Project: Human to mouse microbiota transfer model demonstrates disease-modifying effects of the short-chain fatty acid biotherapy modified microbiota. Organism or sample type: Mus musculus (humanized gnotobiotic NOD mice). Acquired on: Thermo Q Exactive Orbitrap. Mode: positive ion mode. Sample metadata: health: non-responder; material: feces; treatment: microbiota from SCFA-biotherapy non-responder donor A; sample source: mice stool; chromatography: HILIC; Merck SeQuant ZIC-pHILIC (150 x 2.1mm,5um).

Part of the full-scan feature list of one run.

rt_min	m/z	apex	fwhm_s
2.77	141.1138	1.2e6	108
3.05	578.5200	1.6e6	21
3.10	740.5187	1.4e6	23
3.10	590.4813	1.1e6	27
3.12	592.4956	3.7e6	25
3.13	594.5113	5.0e6	25
3.13	586.5088	1.6e6	25
3.13	716.5256	1.0e6	20
3.15	610.5022	2.5e6	29
3.16	595.5019	2.3e6	11
3.16	651.5405	1.6e6	21
3.18	610.1855	2.3e6	13
3.18	624.4852	1.5e6	30
3.18	658.5420	1.3e6	17
3.18	648.5226	1.3e6	28
3.18	684.2035	1.2e6	13
3.19	536.1670	4.2e6	12
3.19	663.4534	2.6e6	15
3.19	682.5377	1.8e6	21
3.19	668.5481	1.8e6	23
3.19	575.4674	1.4e6	20
3.19	568.4965	1.2e6	24
3.19	666.5339	1.2e6	21
3.21	612.5189	4.0e6	27
3.21	650.5371	2.9e6	20
3.21	652.5530	2.7e6	22
3.21	639.5752	2.5e6	21
3.21	577.4824	2.4e6	31
3.21	609.4749	1.7e6	21
3.21	654.5680	1.6e6	20
3.22	630.5106	2.2e6	16
3.22	684.5501	2.1e6	17
3.24	596.5311	2.8e6	25
3.24	608.4743	2.5e6	19
3.24	480.4060	1.7e6	23
3.25	610.5441	4.0e6	18
3.25	784.5846	1.3e6	32
3.25	425.3784	1.1e6	25
3.25	573.4525	1.1e6	32
3.25	761.5889	1.1e6	23
3.27	602.4995	2.4e6	25
3.27	628.5153	1.7e6	28
3.27	806.5698	1.3e6	22
3.27	473.3997	1.1e6	16
3.28	608.5283	2.1e6	19
3.28	611.4982	1.5e6	22
3.28	759.5739	1.2e6	24
3.28	614.5341	1.0e6	26
3.30	463.3790	4.3e6	32
3.30	413.3784	2.9e6	31
3.30	431.3533	2.3e6	24
3.30	383.3320	2.1e6	24
3.30	626.4987	1.9e6	26
3.30	423.3288	1.6e6	24
3.30	760.5835	1.5e6	25
3.30	460.3465	1.4e6	28
3.30	462.3633	1.4e6	28
3.30	460.4154	1.3e6	16
3.30	165.0915	1.3e6	30
3.30	597.5314	1.3e6	5
3.30	796.5957	1.2e6	16
3.30	739.5002	1.2e6	21
3.30	151.0760	1.1e6	24
3.30	496.3122	1.1e6	22
3.30	631.5120	1.0e6	21
3.30	409.3319	1.0e6	28
3.31	445.3684	4.7e6	22
3.31	466.3898	2.6e6	28
3.31	391.2849	9.9e5	60
3.33	758.5693	2.3e6	25
3.33	912.5324	1.7e6	28
3.33	585.4737	1.6e6	25
3.33	895.5051	1.2e6	29
3.33	559.4622	1.1e6	15
3.33	313.2743	1.1e6	29
3.34	427.3578	3.6e6	31
3.34	385.3474	2.5e6	40
3.34	411.3629	2.4e6	28
3.34	782.5698	2.0e6	25
3.34	399.3630	1.2e6	37
3.34	447.3823	1.2e6	23
3.34	414.3819	1.1e6	29
3.36	421.3158	4.6e6	28
3.36	415.3578	1.5e6	26
3.36	399.3266	9.9e5	61
3.37	495.3089	3.5e6	31
3.37	732.5598	2.1e6	21
3.37	958.6477	1.5e6	24
3.37	441.3378	1.3e6	35
3.37	441.3016	1.2e6	34
3.39	461.3633	2.0e6	30
3.39	401.3424	1.7e6	21
3.39	664.4960	1.2e6	26
3.39	429.3386	1.1e6	33
3.40	335.2584	2.6e6	35
3.40	339.2895	2.5e6	28
3.40	733.5752	2.5e6	23
3.40	413.3425	1.3e6	29
3.40	497.3247	1.2e6	21
3.40	452.3742	1.2e6	18
3.40	913.5376	1.1e6	28
3.40	710.5755	1.0e6	12
3.42	362.2698	3.6e6	26
3.42	403.2852	3.2e6	27
3.42	422.3281	2.5e6	28
3.42	485.2877	2.1e6	23
3.42	511.3043	1.6e6	24
3.42	375.2520	1.6e6	26
3.42	364.2852	1.4e6	29
3.42	476.3401	1.2e6	20
3.42	428.3617	1.1e6	32
3.43	327.2327	4.3e6	27
3.43	479.3737	2.6e6	35
3.43	379.2843	1.7e6	19
3.43	345.2436	1.4e6	37
3.45	535.2716	4.1e6	37
3.45	469.2933	2.4e6	22
3.45	471.2734	2.0e6	22
3.45	455.2790	1.8e6	27
3.45	343.2276	1.7e6	38
3.45	427.3219	1.5e6	25
3.45	447.3478	1.3e6	28
3.45	567.3197	1.3e6	27
3.45	417.3371	1.1e6	49
3.46	459.3476	2.3e6	33
3.46	443.3527	1.9e6	32
3.46	425.3064	1.1e6	41
3.46	163.1485	1.0e6	44
3.48	853.4944	1.6e6	34
3.48	870.5210	1.6e6	54
3.48	376.2587	1.6e6	28
3.48	467.2778	1.5e6	23
3.48	401.2693	1.4e6	34
3.48	480.3743	1.2e6	31
3.49	598.3326	2.3e6	21
3.49	573.4022	1.9e6	26
3.49	298.2736	1.6e6	25
3.49	319.2266	1.5e6	44
3.49	475.3422	1.5e6	24
3.49	570.3383	1.2e6	19
3.49	493.2942	1.0e6	38
3.51	304.2488	5.0e6	55
3.51	245.2269	4.2e6	27
3.51	386.2908	2.6e6	32
3.51	271.2275	2.5e6	15
3.51	329.2498	2.4e6	24
3.51	199.1699	2.4e6	40
3.51	396.3117	1.9e6	30
3.51	525.3100	1.6e6	23
3.51	321.2427	1.6e6	70
3.51	301.2745	1.6e6	14
3.51	579.3186	1.2e6	33
3.51	411.3272	1.1e6	29
3.53	265.2536	2.1e6	23
3.53	301.2166	1.5e6	31
3.53	259.1910	1.1e6	26
3.53	317.2108	1.1e6	73
3.53	478.3563	1.0e6	35
3.54	259.2061	1.4e6	23
3.54	237.1854	1.3e6	29
3.56	278.2202	4.6e6	22
3.56	394.2940	3.0e6	58
3.56	946.5287	2.9e6	30
3.56	538.2902	2.5e6	32
3.56	282.2520	2.2e6	14
3.56	288.2538	2.0e6	17
3.56	551.2665	1.6e6	29
3.56	526.3131	1.6e6	21
3.56	296.2585	1.4e6	24
3.57	331.2674	3.6e6	20
3.57	569.3353	2.3e6	33
3.57	300.2626	2.0e6	33
3.57	279.1598	1.9e6	32
3.57	380.2811	1.4e6	24
3.57	493.3534	1.0e6	32
3.59	545.3349	4.8e6	25
3.59	294.2152	2.4e6	25
3.59	524.2767	1.3e6	23
3.59	312.2254	1.1e6	32
3.60	371.2791	2.4e6	42
3.60	559.3875	1.2e6	30
3.60	473.3273	1.2e6	46
3.62	328.2497	4.5e6	28
3.62	369.2637	4.1e6	44
3.62	695.3078	1.3e6	63
3.62	599.3424	1.3e6	27
3.62	477.3580	1.2e6	41
3.63	436.3069	1.7e6	35
3.63	317.2584	1.7e6	9
3.63	510.2711	1.6e6	24
3.63	326.3060	1.6e6	71
3.63	322.2748	1.3e6	21
3.63	325.2376	1.1e6	29
3.65	543.2824	3.2e6	23
3.65	315.2707	3.2e6	28
3.65	514.2921	2.9e6	24
3.65	546.3387	2.3e6	18
3.65	492.2983	2.3e6	22
3.65	433.2411	1.7e6	34
3.65	488.2403	1.6e6	39
